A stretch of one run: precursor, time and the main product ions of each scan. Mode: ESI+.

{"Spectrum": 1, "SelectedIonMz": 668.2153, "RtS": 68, "moz": [195.9880, 196.2010, 210.1245, 214.0842, 228.1663, 290.0845, 315.0141, 328.0599, 354.9809, 355.9181, 413.1523, 429.9955, 440.3003, 441.2293, 503.1469, 541.2242, 548.9601, 554.2251, 555.3283, 556.1364, 576.7269, 583.3463, 609.4591, 612.2028, 631.9232, 649.8629, 650.6507, 655.2005], "relInt": [0.179, 0.083, 1.000, 0.261, 0.519, 0.083, 0.069, 0.089, 0.110, 0.075, 0.071, 0.124, 0.091, 0.357, 0.107, 0.217, 0.098, 0.186, 0.261, 0.074, 0.087, 0.120, 0.067, 0.094, 0.103, 0.102, 0.065, 0.101]}

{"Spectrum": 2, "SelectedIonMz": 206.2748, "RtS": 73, "moz": [144.9585, 174.0496, 186.0837, 186.8276, 187.0136, 188.0145], "relInt": [0.178, 0.218, 0.400, 0.596, 1.000, 0.331]}

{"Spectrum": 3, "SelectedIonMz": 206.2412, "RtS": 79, "moz": [109.1431, 119.0836, 134.9279, 149.0826, 161.1781, 164.0532, 177.1467, 177.8969, 184.9604, 186.8644, 187.0784, 188.0211, 198.1463], "relInt": [0.036, 0.168, 0.197, 0.333, 0.148, 0.145, 0.396, 0.155, 0.166, 1.000, 0.434, 0.078, 0.102]}

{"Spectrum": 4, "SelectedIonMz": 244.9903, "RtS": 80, "moz": [120.0695, 135.0842, 146.0530, 151.0531, 153.0831, 158.1467, 166.9375, 167.8713, 168.0000, 173.0065, 175.1220, 182.9980, 183.1412, 184.0416, 185.1775, 186.1533, 187.1430, 197.1781, 198.9592, 202.8025, 203.9280, 215.0246, 217.0473, 226.1128, 226.9932, 228.0378, 232.9594, 242.8657], "relInt": [1.000, 0.074, 0.078, 0.063, 0.047, 0.059, 0.137, 0.078, 0.055, 0.083, 0.049, 0.875, 0.123, 0.127, 0.050, 0.379, 0.119, 0.093, 0.044, 0.049, 0.091, 0.102, 0.687, 0.146, 0.099, 0.104, 0.112, 0.066]}

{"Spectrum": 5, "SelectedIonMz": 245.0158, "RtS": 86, "moz": [115.9390, 120.0734, 130.9998, 135.0338, 144.0660, 154.1131, 161.0366, 161.9904, 162.8963, 163.1832, 167.0313, 171.1205, 175.9589, 181.0219, 182.9883, 183.9612, 185.0843, 186.1470, 187.1654, 189.0531, 196.9655, 197.1237, 215.0180, 216.1625, 217.0844, 224.9922, 227.1253, 229.1469], "relInt": [0.041, 0.978, 0.042, 0.067, 0.125, 0.051, 0.187, 0.071, 0.070, 0.043, 0.098, 0.061, 0.041, 0.126, 1.000, 0.122, 0.075, 0.576, 0.118, 0.291, 0.089, 0.060, 0.142, 0.048, 0.619, 0.065, 0.268, 0.109]}

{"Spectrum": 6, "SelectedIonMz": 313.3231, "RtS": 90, "moz": [109.1000, 111.0391, 123.0502, 138.9295, 151.0531, 172.1155, 173.2099, 219.0845, 221.1468, 222.2073, 237.2040, 243.2629, 250.1781, 253.9745, 255.2568, 257.2914, 258.1631, 269.0219, 279.1678, 292.8658, 294.2426, 296.2806, 300.2409], "relInt": [0.044, 0.110, 0.083, 0.032, 0.030, 0.030, 0.052, 0.032, 0.032, 0.047, 0.075, 0.048, 0.032, 0.086, 0.035, 0.115, 0.031, 0.055, 0.032, 0.048, 0.164, 1.000, 0.040]}

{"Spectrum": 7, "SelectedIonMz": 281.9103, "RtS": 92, "moz": [109.0240, 111.0944, 121.1488, 135.1691, 137.1305, 149.1127, 151.1810, 152.9582, 163.0146, 177.0689, 180.0154, 181.0452, 182.0655, 189.0484, 191.0385, 195.0769, 209.1404, 211.0973, 212.1041, 245.1542, 247.2252, 248.0173, 249.1244, 254.0451, 262.0541, 263.1555, 264.1335, 265.2447], "relInt": [0.048, 0.094, 0.050, 0.051, 0.074, 0.102, 0.045, 0.142, 0.076, 0.044, 1.000, 0.150, 0.117, 0.056, 0.051, 0.067, 0.046, 0.048, 0.043, 0.052, 0.406, 0.070, 0.043, 0.049, 0.071, 0.180, 0.049, 0.358]}

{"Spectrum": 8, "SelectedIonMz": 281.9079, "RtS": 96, "moz": [109.1354, 111.0798, 121.0977, 123.0397, 135.0419, 138.0967, 142.0538, 149.0640, 150.0019, 151.1063, 153.0228, 163.1298, 165.0386, 168.0388, 177.2156, 180.0295, 181.0613, 182.0650, 183.0459, 244.1763, 245.1271, 247.2145, 248.0824, 252.1515, 262.1615, 263.1762, 264.1633, 265.2561], "relInt": [0.071, 0.086, 0.083, 0.057, 0.066, 0.060, 0.053, 0.093, 0.054, 0.059, 0.113, 0.103, 0.068, 0.062, 0.052, 1.000, 0.131, 0.162, 0.050, 0.059, 0.047, 0.415, 0.100, 0.063, 0.059, 0.173, 0.084, 0.393]}

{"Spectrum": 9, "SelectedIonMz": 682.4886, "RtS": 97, "moz": [210.0724, 228.1122, 394.3033, 432.1675, 441.1497, 455.1169, 473.1488, 486.2095, 513.5226, 555.2574, 555.4333, 559.0219, 579.0862, 582.8970, 620.2407, 624.8352, 634.5512, 635.6168, 636.7681, 637.6832, 645.2074, 647.6824, 655.1414, 662.8884, 663.6188, 663.7831, 664.4323, 682.4795], "relInt": [1.000, 0.257, 0.095, 0.084, 0.103, 0.170, 0.138, 0.068, 0.115, 0.128, 0.071, 0.089, 0.079, 0.075, 0.081, 0.086, 0.085, 0.074, 0.129, 0.078, 0.072, 0.111, 0.100, 0.148, 0.159, 0.072, 0.110, 0.241]}

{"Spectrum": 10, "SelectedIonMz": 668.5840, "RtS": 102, "moz": [196.1694, 210.1094, 210.2621, 214.0481, 228.0942, 336.2404, 349.0237, 413.1769, 433.3968, 442.1589, 444.9524, 504.0842, 521.4553, 540.8030, 541.1957, 541.3981, 555.3370, 568.3031, 600.1807, 604.1302, 612.9261, 620.8137, 621.0663, 633.2119, 639.9848, 647.7408, 648.8594, 651.2794], "relInt": [0.211, 1.000, 0.132, 0.120, 0.679, 0.107, 0.124, 0.113, 0.120, 0.122, 0.110, 0.118, 0.124, 0.122, 0.321, 0.253, 0.229, 0.107, 0.108, 0.141, 0.144, 0.117, 0.111, 0.125, 0.164, 0.124, 0.165, 0.106]}

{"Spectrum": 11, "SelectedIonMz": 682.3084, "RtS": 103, "moz": [200.1296, 210.1046, 211.1040, 228.1637, 328.1807, 402.8982, 425.8966, 455.2157, 466.8701, 474.2181, 555.3215, 562.7406, 574.0133, 591.9277, 614.8989, 617.9819, 618.9295, 635.1381, 637.0070, 637.8030, 638.0980, 640.9149, 645.0873, 648.8031, 650.0846, 651.9020, 664.8342, 674.1156], "relInt": [0.042, 1.000, 0.076, 0.249, 0.064, 0.046, 0.045, 0.090, 0.066, 0.047, 0.199, 0.074, 0.104, 0.054, 0.058, 0.058, 0.134, 0.060, 0.058, 0.072, 0.047, 0.068, 0.072, 0.076, 0.047, 0.159, 0.055, 0.042]}

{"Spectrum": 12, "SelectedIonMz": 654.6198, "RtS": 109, "moz": [186.1428, 196.0978, 197.1113, 210.1617, 213.9981, 214.1766, 228.0943, 283.1154, 328.0689, 461.2745, 519.3344, 527.2952, 528.2261, 587.7417, 593.1240, 600.1790, 604.7456, 606.9492, 607.1616, 614.9115, 619.6812, 622.9908, 626.0682, 628.9289, 634.7313, 636.0071, 637.1801, 637.6569], "relInt": [0.266, 0.963, 0.308, 1.000, 0.481, 0.231, 0.266, 0.250, 0.271, 0.238, 0.249, 0.563, 0.289, 0.318, 0.290, 0.219, 0.204, 0.389, 0.329, 0.552, 0.226, 0.244, 0.224, 0.300, 0.389, 0.284, 0.231, 0.224]}

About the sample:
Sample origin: Fungi
MS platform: amaZon X
Preparation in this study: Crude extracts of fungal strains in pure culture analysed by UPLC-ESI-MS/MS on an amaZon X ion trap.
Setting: root endosphere isolate
Material: crude extract of pure fungal culture
Method: UPLC-ESI-MS/MS, amaZon X
Data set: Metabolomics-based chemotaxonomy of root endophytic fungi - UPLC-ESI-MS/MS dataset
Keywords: Endophytes, Fungi
